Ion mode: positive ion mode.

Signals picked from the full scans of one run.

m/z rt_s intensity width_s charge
272.936 109 4.8e3 7 -
195.965 109 4.2e3 2 -
218.974 109 4.4e3 8 -
438.217 109 3.5e3 2 2
294.045 109 3.3e3 2 -
364.097 109 3.2e3 3 1
220.023 109 5.9e3 6 -
255.945 110 9.0e3 3 -
192.065 110 5.8e3 3 -
146.059 110 3.4e3 2 -
126.994 110 4.4e3 5 -
272.933 111 6.0e3 11 -
167.012 111 1.0e4 24 -
351.165 111 7.6e3 2 2
218.977 111 4.7e3 3 -
236.995 111 4.0e3 8 -
323.182 111 3.4e3 2 -
388.008 112 9.4e3 2 2
383.009 112 4.9e3 3 -
257.348 112 3.5e3 2 -
675.091 112 3.3e3 2 -
375.555 112 3.3e3 2 -
653.112 112 2.4e4 2 -
136.062 112 2.0e4 2 -
334.520 112 1.2e4 2 -
338.049 112 1.0e4 2 2
278.071 112 9.9e3 2 -
668.030 112 9.3e3 2 -
397.013 112 7.4e3 2 2
263.354 112 7.0e3 2 -
327.560 112 6.6e3 2 -
691.060 112 6.2e3 1 -
330.058 112 6.2e3 3 -
652.065 112 4.4e3 3 -
396.507 112 4.2e3 2 -
269.358 112 3.8e3 2 -
405.510 112 3.4e3 2 2
380.023 112 3.4e3 2 -
653.107 113 2.0e4 3 -
518.058 113 7.9e3 2 1
324.058 113 5.5e3 2 -
420.081 113 4.3e3 3 -
124.086 113 4.0e3 5 -
574.014 113 3.7e3 2 -
306.542 113 3.2e3 2 -
556.002 113 1.1e4 2 -
550.115 113 1.1e4 2 1
153.039 113 1.0e4 2 -
335.058 113 9.8e3 2 2
518.051 113 8.9e3 3 1
255.945 113 6.3e3 3 -
363.035 113 6.3e3 2 -
396.011 113 4.9e3 1 -
307.062 113 4.7e3 2 -
405.005 113 3.9e3 3 -
135.029 113 3.3e3 2 -
263.068 113 1.8e4 3 -
479.580 113 1.6e4 2 2
498.554 113 8.4e3 2 2
354.533 113 6.8e3 2 -
517.529 113 3.4e3 1 -
310.176 114 2.3e4 7 1
254.161 114 6.4e3 3 -
707.050 114 6.0e3 2 -
369.690 114 4.3e3 3 -
487.578 114 3.4e3 3 -
487.040 114 3.5e3 3 -
654.102 114 1.4e4 3 -
267.029 114 1.4e4 3 -
77.038 114 1.2e4 3 -
188.067 114 1.2e4 3 1
333.990 114 1.0e4 3 -
120.870 114 8.3e3 2 -
391.091 114 5.8e3 2 -
107.049 114 3.7e3 3 -
683.114 114 3.6e3 2 -
102.046 114 2.3e4 3 -
246.206 114 2.3e4 2 -
91.054 114 2.1e4 3 1
119.071 114 1.9e4 2 -
131.049 114 1.5e4 2 1
654.094 114 1.4e4 2 -
93.069 114 1.4e4 3 1
302.000 114 1.0e4 3 -
204.034 114 1.0e4 3 -
234.059 114 8.2e3 3 1
572.136 114 7.5e3 2 -
245.058 114 6.3e3 3 -
117.056 114 5.8e3 2 -
453.063 114 5.7e3 2 -
346.527 114 5.2e3 2 -
210.050 114 5.2e3 3 -
467.078 114 3.5e3 2 -
272.017 115 3.6e3 3 -
279.092 115 8.8e3 16 -
294.537 115 5.7e3 2 -
491.585 115 5.1e3 3 -
458.575 115 4.4e3 2 -
510.556 115 3.4e3 2 2
589.139 116 1.5e4 2 -
306.049 116 1.4e4 2 -
573.143 116 1.3e4 2 1
462.101 116 1.0e4 2 -
314.049 116 7.2e3 2 -
476.032 116 5.9e3 2 -
447.060 116 3.7e3 2 -
362.847 116 3.3e3 2 -
367.149 116 2.1e4 2 1
440.091 116 6.0e3 4 2
315.052 116 4.2e3 2 -
459.066 116 3.9e3 2 -
385.342 116 3.8e3 3 1
244.165 116 3.7e3 2 -
617.203 116 1.3e4 2 -
440.083 116 6.0e3 2 2
329.206 116 4.0e3 3 -
459.060 116 4.0e3 3 -
440.966 117 3.5e3 2 -
593.299 117 9.6e3 2 1
392.713 117 3.8e3 2 -
216.194 117 1.1e4 2 -
285.169 117 4.9e3 3 -
240.102 118 2.2e4 2 1
262.083 118 9.3e3 2 -
239.966 118 4.2e3 5 -
250.093 118 2.3e4 2 -
263.593 118 8.7e3 2 -
342.166 118 6.4e3 2 -
347.211 118 6.3e3 2 -
574.128 118 1.9e4 2 1
306.542 118 9.6e3 1 2
346.966 118 7.4e3 2 2
305.085 119 1.3e4 2 1
377.141 119 7.6e3 2 -
465.703 119 4.4e3 1 2
498.229 119 4.1e3 2 2
590.122 119 3.7e3 2 -
443.721 119 3.3e3 2 -
534.214 119 3.2e3 2 -
509.221 119 1.6e4 2 2
487.239 119 9.5e3 2 2
520.211 119 5.4e3 2 2
236.999 119 4.0e3 8 -
337.810 119 3.4e3 2 3
430.738 120 3.7e3 2 -
255.010 120 3.4e3 3 -
218.974 120 4.7e3 2 -
220.023 120 3.9e3 9 -
317.163 120 3.9e3 2 -
317.159 120 3.4e3 3 3
88.952 121 2.4e4 1 -
198.939 121 1.7e4 2 -
318.878 121 1.3e4 2 -
188.918 121 1.2e4 2 -
231.907 121 1.1e4 15 -
88.021 121 1.1e4 1 -
220.875 121 1.0e4 3 -
77.037 121 8.8e3 1 -
100.111 121 8.6e3 1 -
337.203 121 7.5e3 2 -
132.902 121 3.4e3 82 -
257.975 121 6.5e3 8 -
202.013 121 5.1e3 10 -
182.985 121 3.8e3 42 -
218.151 122 6.6e3 6 -
329.669 122 3.9e3 3 -
427.226 122 9.6e3 2 2
407.688 122 6.9e3 2 -
255.942 123 1.2e4 12 -
273.955 123 9.5e3 29 -
472.239 123 1.7e4 3 1
255.595 123 5.5e3 2 -
247.128 123 4.5e3 2 -
311.123 124 4.8e3 2 -
255.010 124 3.3e3 4 -
126.990 124 4.9e3 25 -
295.127 124 4.0e3 2 -
272.933 125 6.2e3 11 -
395.906 125 4.0e3 2 3
118.122 125 6.6e3 21 -
427.140 126 1.1e4 2 1
172.309 126 2.5e4 2 -
302.194 126 7.9e3 2 -
331.134 126 6.1e3 2 -
383.028 126 5.8e3 2 -
181.072 127 2.2e4 2 -
138.541 127 1.1e4 3 -
221.120 127 8.4e3 2 -
481.242 127 5.2e3 2 2
173.928 127 3.5e3 103 -
320.853 127 3.5e3 2 3
195.122 127 1.4e4 2 -
150.050 127 1.2e4 2 2
129.536 127 1.2e4 2 -
202.106 127 1.1e4 2 -
299.091 127 9.9e3 2 -
276.075 127 9.3e3 2 -
233.077 127 9.2e3 2 -
317.100 127 6.2e3 2 -
217.372 127 5.0e3 1 -
117.039 127 4.7e3 2 -
159.970 127 4.3e3 2 -
376.170 127 3.4e3 2 -
388.020 127 3.3e3 2 -
236.070 128 6.8e3 2 -
334.111 128 3.7e3 2 -
327.161 128 3.4e3 2 2
252.071 129 1.5e4 2 -
70.013 129 5.6e3 105 -
406.199 129 4.6e3 2 -
129.979 129 4.5e3 25 -
360.496 129 4.3e3 2 3
424.190 129 3.5e3 3 -
247.128 129 1.7e4 2 -
347.852 129 1.4e4 2 3
521.269 129 1.0e4 2 2
139.018 129 9.2e3 117 -
409.173 129 7.9e3 2 -
185.023 129 7.6e3 16 -
407.214 129 5.4e3 2 2
201.122 129 5.0e3 3 -
456.242 129 4.0e3 3 1
424.194 129 3.6e3 3 -
450.226 129 3.3e3 2 2
344.687 130 7.0e3 2 2
257.975 130 6.7e3 2 -
236.999 130 4.3e3 7 -
255.013 130 3.3e3 1 -
243.133 131 4.9e3 2 -
255.945 131 1.2e4 8 -
406.234 131 9.4e3 2 3
168.024 131 3.7e3 24 -
190.085 131 4.6e3 2 -
249.155 131 4.4e3 2 -
305.124 131 4.1e3 2 -
145.063 132 7.8e3 2 -
225.121 132 6.8e3 1 -
185.125 132 9.3e3 2 -
177.955 132 6.4e3 6 -
202.013 132 5.1e3 95 -
231.907 133 5.2e3 2 -
232.154 133 2.3e4 3 1
236.070 133 6.5e3 21 -
334.159 133 4.0e3 2 -
142.976 133 2.6e4 24 -
446.263 133 7.5e3 2 1
593.328 133 6.0e3 2 1
373.199 133 5.3e3 2 -
517.259 134 8.8e3 3 -
218.151 134 6.7e3 6 -
236.073 134 6.0e3 3 -
384.186 134 6.0e3 3 2
257.979 134 6.0e3 2 -
729.410 134 3.6e3 2 -
485.355 134 4.9e3 2 -
472.753 134 3.8e3 3 2
606.317 135 3.5e3 2 -
185.018 135 1.7e4 2 -
420.258 135 8.8e3 2 1
210.059 135 6.9e3 3 -
244.050 135 8.1e3 2 -
331.070 135 3.4e3 2 -
226.040 136 1.5e4 2 -
391.228 136 9.0e3 2 3
218.148 136 7.1e3 2 -
169.045 136 4.8e3 113 -
229.152 136 1.0e4 3 -
270.191 136 4.0e3 3 -
326.096 137 4.3e3 2 -
291.102 137 2.3e4 2 -
218.151 137 6.5e3 26 -
440.700 137 3.8e3 1 -
231.907 137 6.4e3 3 -
313.083 137 4.6e3 2 -
147.035 137 3.6e3 21 -
292.597 137 3.6e3 2 -
255.942 138 1.3e4 6 -
239.149 138 1.2e4 2 -
136.062 138 1.1e4 3 -
126.994 138 5.0e3 7 -
156.040 138 8.4e3 106 -
347.692 138 4.9e3 2 -
320.077 138 4.4e3 3 -
544.057 138 4.0e3 2 -
272.933 138 7.1e3 13 -
571.054 138 4.5e3 3 2
570.807 138 4.1e3 2 2
477.252 138 4.1e3 3 -
375.190 138 4.0e3 3 -
255.010 138 3.4e3 20 -
428.228 139 5.2e3 2 3
176.554 139 5.1e3 15 -
641.831 139 5.0e3 2 1
734.744 139 3.7e3 2 3
477.257 139 3.4e3 2 -
551.565 139 6.4e3 3 2
434.570 139 4.4e3 2 3
597.311 139 3.6e3 2 -
447.988 139 3.5e3 2 2
229.155 140 2.5e4 3 -
346.222 140 1.6e4 2 1
166.121 140 5.7e3 2 -
615.128 140 4.6e3 2 -
615.322 140 4.3e3 2 -
289.049 140 2.0e4 2 -
227.081 140 1.8e4 3 -
142.065 140 1.6e4 2 -
130.065 140 1.5e4 2 1
133.086 140 5.3e3 2 -
116.068 140 4.7e3 3 -
302.195 140 4.3e3 2 -
391.009 140 3.2e3 2 -
622.073 140 2.0e4 2 2
227.078 140 1.9e4 2 -
498.068 140 1.4e4 3 -
243.044 140 1.1e4 2 -
306.039 140 9.4e3 2 -
160.075 140 7.2e3 2 -
178.133 140 6.9e3 2 -
373.002 140 6.6e3 2 -
284.071 140 6.5e3 2 -
631.817 140 6.5e3 2 2
447.132 140 6.1e3 2 -
91.054 140 4.9e3 2 -
302.079 140 4.5e3 3 -
505.451 140 4.4e3 3 -
341.011 140 4.3e3 1 -
623.074 140 4.1e3 2 -
442.995 140 3.3e3 2 -
498.063 141 1.4e4 3 -
497.866 141 1.1e4 2 -
498.263 141 1.0e4 2 -
622.829 141 9.4e3 2 -
491.603 141 5.9e3 2 3
505.653 141 5.3e3 2 -
498.464 141 5.1e3 3 -
505.858 141 4.7e3 2 -
505.457 141 4.5e3 3 -
631.568 141 4.3e3 3 2
658.836 141 4.3e3 3 2
829.093 141 3.5e3 3 3
480.239 141 4.4e3 3 -
590.313 141 2.3e4 2 -
590.062 141 1.6e4 2 2
472.450 141 1.0e4 2 -
472.256 141 7.8e3 2 -
590.819 141 6.7e3 3 -
472.654 141 6.7e3 2 -
236.999 141 4.7e3 8 -
480.048 141 3.7e3 2 -
786.414 141 3.5e3 2 3
708.358 142 1.7e4 2 2
566.892 142 1.5e4 2 -
566.689 142 1.0e4 2 -
590.811 142 6.2e3 3 -
567.294 142 6.2e3 3 -
439.240 142 5.9e3 2 3
599.801 142 5.8e3 2 2
639.832 142 5.7e3 3 2
480.247 142 5.6e3 3 -
594.808 142 5.1e3 2 2
574.680 142 4.6e3 2 -
717.598 142 4.6e3 2 -
523.681 142 4.5e3 2 -
654.342 142 4.4e3 3 -
529.275 142 4.1e3 4 -
717.844 142 4.1e3 3 -
574.284 142 4.0e3 2 -
479.841 142 3.7e3 2 -
472.851 142 3.6e3 2 -
574.881 142 3.5e3 2 -
654.090 142 3.3e3 2 2
708.113 142 9.8e3 2 2
640.084 142 7.0e3 2 -
574.481 142 6.5e3 2 -
512.272 142 4.9e3 3 -
640.332 142 4.4e3 3 -
512.068 142 3.4e3 3 -
386.630 142 1.4e4 2 -
734.299 142 1.2e4 2 1
567.097 142 9.0e3 3 -
297.667 142 3.7e3 3 -
441.331 143 9.6e3 2 -
577.262 143 7.9e3 2 -
221.169 143 7.5e3 2 -
114.091 143 1.8e4 3 -
475.505 143 5.1e3 2 -
475.255 143 4.8e3 3 2
682.037 143 8.0e3 2 1
281.113 143 6.2e3 3 -
231.907 143 5.2e3 7 -
718.040 143 4.9e3 2 3
534.291 143 9.7e3 2 3
401.219 143 6.3e3 2 -
400.973 143 6.2e3 2 -
281.110 143 5.4e3 3 -
682.705 143 5.2e3 2 -
692.710 144 1.2e4 3 -
525.286 144 1.0e4 2 3
509.608 144 5.3e3 2 3
